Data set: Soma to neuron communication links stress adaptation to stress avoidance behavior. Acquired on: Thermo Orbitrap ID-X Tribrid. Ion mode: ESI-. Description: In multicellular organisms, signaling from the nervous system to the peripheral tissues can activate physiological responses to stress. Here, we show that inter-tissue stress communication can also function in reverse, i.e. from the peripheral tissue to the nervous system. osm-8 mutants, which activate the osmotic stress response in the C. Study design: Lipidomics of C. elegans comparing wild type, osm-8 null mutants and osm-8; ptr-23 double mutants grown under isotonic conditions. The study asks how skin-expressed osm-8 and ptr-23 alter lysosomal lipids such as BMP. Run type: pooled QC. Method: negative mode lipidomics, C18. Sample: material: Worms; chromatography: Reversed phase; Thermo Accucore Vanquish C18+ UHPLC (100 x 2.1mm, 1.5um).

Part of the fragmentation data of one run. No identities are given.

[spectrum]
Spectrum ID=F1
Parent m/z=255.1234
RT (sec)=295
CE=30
Peak	M/Z	I [%]
1	255.1628	1
2	255.2330	100
3	255.3013	1

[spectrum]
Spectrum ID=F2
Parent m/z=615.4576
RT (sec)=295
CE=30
Peak	M/Z	I [%]
1	152.0606	12
2	255.2333	100
3	337.2361	36
4	533.4522	28

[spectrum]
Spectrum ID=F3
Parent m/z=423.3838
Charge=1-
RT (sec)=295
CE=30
Peak	M/Z	I [%]
1	51.0621	4
2	61.9885	8
3	67.0782	4
4	408.0838	4
5	423.3863	100

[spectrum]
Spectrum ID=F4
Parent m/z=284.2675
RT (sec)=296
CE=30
Peak	M/Z	I [%]
1	70.0495	5
2	87.0082	5
3	120.0133	5
4	284.2651	100

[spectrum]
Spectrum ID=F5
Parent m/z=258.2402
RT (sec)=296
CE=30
Peak	M/Z	I [%]
1	59.0139	28
2	87.0089	84
3	113.8751	27
4	130.9089	24
5	154.8797	27
6	166.0748	25
7	173.0442	25
8	258.2427	100

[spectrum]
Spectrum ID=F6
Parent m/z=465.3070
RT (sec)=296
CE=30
Peak	M/Z	I [%]
1	51.8302	23
2	59.0139	100
3	60.2131	19
4	61.9884	43
5	65.4979	22
6	77.5512	25
7	87.0088	28
8	110.5923	25
9	189.5003	20

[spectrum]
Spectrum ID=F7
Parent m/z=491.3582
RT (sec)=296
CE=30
Peak	M/Z	I [%]
1	59.0138	100
2	61.9882	18
3	117.0439	7
4	152.1140	7
5	200.8376	8
6	283.2657	20

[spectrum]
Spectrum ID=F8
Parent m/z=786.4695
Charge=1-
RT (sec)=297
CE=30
Peak	M/Z	I [%]
1	227.7679	70
2	281.2493	100
3	377.0542	81

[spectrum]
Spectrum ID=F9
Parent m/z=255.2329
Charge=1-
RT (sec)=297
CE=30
Peak	M/Z	I [%]
1	255.1630	1
2	255.2329	100
3	255.3036	1

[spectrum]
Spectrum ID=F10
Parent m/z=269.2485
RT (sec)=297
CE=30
Peak	M/Z	I [%]
1	49.9995	4
2	269.2494	100

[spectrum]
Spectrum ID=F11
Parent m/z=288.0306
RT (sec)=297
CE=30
Peak	M/Z	I [%]
1	59.0138	100
2	185.9628	4
3	203.9730	12
4	227.9736	16
5	228.9805	4

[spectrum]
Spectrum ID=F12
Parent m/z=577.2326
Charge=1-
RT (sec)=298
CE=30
Peak	M/Z	I [%]
1	61.9883	36
2	164.8824	15
3	192.1105	15
4	383.1700	19
5	453.5442	19
6	476.4576	16
7	494.1397	62
8	562.2056	100

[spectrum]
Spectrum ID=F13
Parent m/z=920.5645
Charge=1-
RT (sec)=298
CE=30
Peak	M/Z	I [%]
1	125.8322	8
2	152.9959	10
3	168.0431	19
4	257.2282	15
5	301.2185	33
6	303.2350	17
7	305.2487	100
8	315.1973	12
9	319.2281	35
10	759.5415	11

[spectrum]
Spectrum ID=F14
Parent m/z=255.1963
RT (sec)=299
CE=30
Peak	M/Z	I [%]
1	255.1615	1
2	255.2028	3
3	255.2328	100
4	255.3038	1

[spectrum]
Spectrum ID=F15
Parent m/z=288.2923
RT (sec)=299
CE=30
Peak	M/Z	I [%]
1	59.0138	100
2	185.9629	4
3	203.9733	11
4	227.9741	12
5	228.9797	5
6	288.2920	30

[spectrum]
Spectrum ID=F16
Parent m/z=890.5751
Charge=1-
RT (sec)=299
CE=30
Peak	M/Z	I [%]
1	101.1388	14
2	209.1194	32
3	281.2483	100
4	282.2539	16
5	291.1962	32
6	309.2072	24
7	318.3891	11
8	438.8787	15

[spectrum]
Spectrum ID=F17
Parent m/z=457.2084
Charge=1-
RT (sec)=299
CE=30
Peak	M/Z	I [%]
1	59.0139	51
2	61.9884	32
3	281.2483	100
4	402.3864	20
5	426.1400	47
6	427.1399	29
7	443.2176	20

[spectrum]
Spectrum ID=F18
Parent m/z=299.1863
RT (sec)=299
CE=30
Peak	M/Z	I [%]
1	59.0139	50
2	87.0090	62
3	217.0022	46
4	246.7357	28
5	299.1885	100

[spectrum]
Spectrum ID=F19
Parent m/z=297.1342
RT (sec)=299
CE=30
Peak	M/Z	I [%]
1	59.0137	66
2	215.0946	100

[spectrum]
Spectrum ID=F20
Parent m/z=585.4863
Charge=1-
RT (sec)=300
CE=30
Peak	M/Z	I [%]
1	144.1487	3
2	185.0582	3
3	281.2487	100
4	282.2522	5
5	585.4838	38

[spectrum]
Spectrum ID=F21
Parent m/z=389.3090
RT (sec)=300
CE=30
Peak	M/Z	I [%]
1	59.0138	100
2	87.0087	14
3	98.1034	6
4	99.0446	6

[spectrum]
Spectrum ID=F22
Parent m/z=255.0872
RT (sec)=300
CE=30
Peak	M/Z	I [%]
1	255.1615	1
2	255.2012	3
3	255.2328	100
4	255.2871	1
5	255.3035	1

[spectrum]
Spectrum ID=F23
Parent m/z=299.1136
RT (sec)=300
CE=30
Peak	M/Z	I [%]
1	298.2467	75
2	299.1145	52
3	299.1515	82
4	299.1883	100
5	299.2587	69
6	428.7675	36
7	484.2265	33
8	552.3889	34
9	2737.3013	38

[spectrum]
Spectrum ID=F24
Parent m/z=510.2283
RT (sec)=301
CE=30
Peak	M/Z	I [%]
1	59.0140	88
2	61.9883	71
3	78.9643	44
4	95.0448	52
5	185.2253	42
6	281.2495	100
7	457.4367	37
8	494.1398	67

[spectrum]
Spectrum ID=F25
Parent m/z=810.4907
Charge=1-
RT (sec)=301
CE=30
Peak	M/Z	I [%]
1	100.9334	50
2	154.9596	33
3	248.0934	40
4	281.2495	68
5	283.2639	100
6	335.8161	35
7	810.4977	49

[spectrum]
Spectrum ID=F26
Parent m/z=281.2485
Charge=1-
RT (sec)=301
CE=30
Peak	M/Z	I [%]
1	281.1684	1
2	281.2486	100
3	281.3305	1

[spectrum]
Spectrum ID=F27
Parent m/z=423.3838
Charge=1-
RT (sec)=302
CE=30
Peak	M/Z	I [%]
1	382.8758	2
2	423.3850	100

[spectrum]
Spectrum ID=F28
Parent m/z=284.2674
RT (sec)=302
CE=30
Peak	M/Z	I [%]
1	59.0138	7
2	62.0559	5
3	85.0605	5
4	121.0300	7
5	284.2663	100

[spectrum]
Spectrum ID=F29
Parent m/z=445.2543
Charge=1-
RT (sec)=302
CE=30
Peak	M/Z	I [%]
1	59.0137	100
2	110.1615	48
3	113.0610	44
4	117.1235	42
5	169.5213	49

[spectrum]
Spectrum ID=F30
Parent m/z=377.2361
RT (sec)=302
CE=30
Peak	M/Z	I [%]
1	57.0347	26
2	59.0138	48
3	281.2484	100
